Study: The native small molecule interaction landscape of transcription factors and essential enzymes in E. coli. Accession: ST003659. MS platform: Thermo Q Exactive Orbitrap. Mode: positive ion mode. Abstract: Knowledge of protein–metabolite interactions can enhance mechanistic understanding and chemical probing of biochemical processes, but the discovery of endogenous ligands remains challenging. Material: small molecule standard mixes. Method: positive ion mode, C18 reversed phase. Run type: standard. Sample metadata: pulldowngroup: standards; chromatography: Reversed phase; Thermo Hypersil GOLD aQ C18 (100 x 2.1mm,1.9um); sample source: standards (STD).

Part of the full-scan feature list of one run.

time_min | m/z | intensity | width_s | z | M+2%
4.01 | 297.078 | 4.0e4 | 13 | - | -
4.03 | 294.110 | 2.1e5 | 5 | - | -
4.03 | 269.175 | 1.0e5 | 25 | - | -
4.03 | 385.167 | 9.3e4 | 8 | - | -
4.03 | 325.163 | 7.5e4 | 17 | - | -
4.03 | 446.273 | 6.3e4 | 5 | - | -
4.03 | 323.222 | 5.6e4 | 15 | - | -
4.03 | 379.084 | 3.9e4 | 9 | - | -
4.03 | 441.248 | 3.8e4 | 11 | - | -
4.03 | 476.286 | 3.6e4 | 5 | - | -
4.03 | 483.258 | 3.4e4 | 6 | - | -
4.05 | 198.185 | 3.3e5 | 5 | - | -
4.05 | 190.050 | 3.0e5 | 5 | - | -
4.05 | 259.190 | 2.7e5 | 6 | - | -
4.05 | 167.143 | 2.4e5 | 6 | - | -
4.05 | 253.141 | 2.4e5 | 5 | - | -
4.05 | 204.066 | 2.1e5 | 4 | - | -
4.05 | 242.154 | 2.1e5 | 5 | - | -
4.05 | 247.086 | 2.0e5 | 5 | - | -
4.05 | 365.022 | 2.0e5 | 4 | - | -
4.05 | 231.159 | 1.9e5 | 5 | - | -
4.05 | 429.103 | 1.8e5 | 20 | - | -
4.05 | 267.068 | 1.7e5 | 6 | - | -
4.05 | 731.686 | 1.6e5 | 4 | - | -
4.05 | 287.117 | 1.5e5 | 5 | - | -
4.05 | 239.164 | 1.2e5 | 18 | - | -
4.05 | 724.339 | 1.2e5 | 5 | - | -
4.05 | 177.127 | 1.2e5 | 16 | - | -
4.05 | 413.126 | 1.2e5 | 6 | - | -
4.05 | 877.620 | 9.9e4 | 4 | - | -
4.05 | 275.164 | 7.3e4 | 34 | - | -
4.05 | 183.138 | 6.3e4 | 39 | - | -
4.05 | 313.180 | 5.5e4 | 5 | - | -
4.05 | 291.158 | 5.0e4 | 12 | - | -
4.05 | 347.184 | 4.6e4 | 13 | - | -
4.06 | 195.138 | 2.1e5 | 19 | - | -
4.06 | 309.169 | 1.2e5 | 34 | - | -
4.06 | 357.173 | 7.7e4 | 18 | - | -
4.06 | 311.167 | 5.6e4 | 18 | - | -
4.06 | 339.198 | 5.0e4 | 9 | - | -
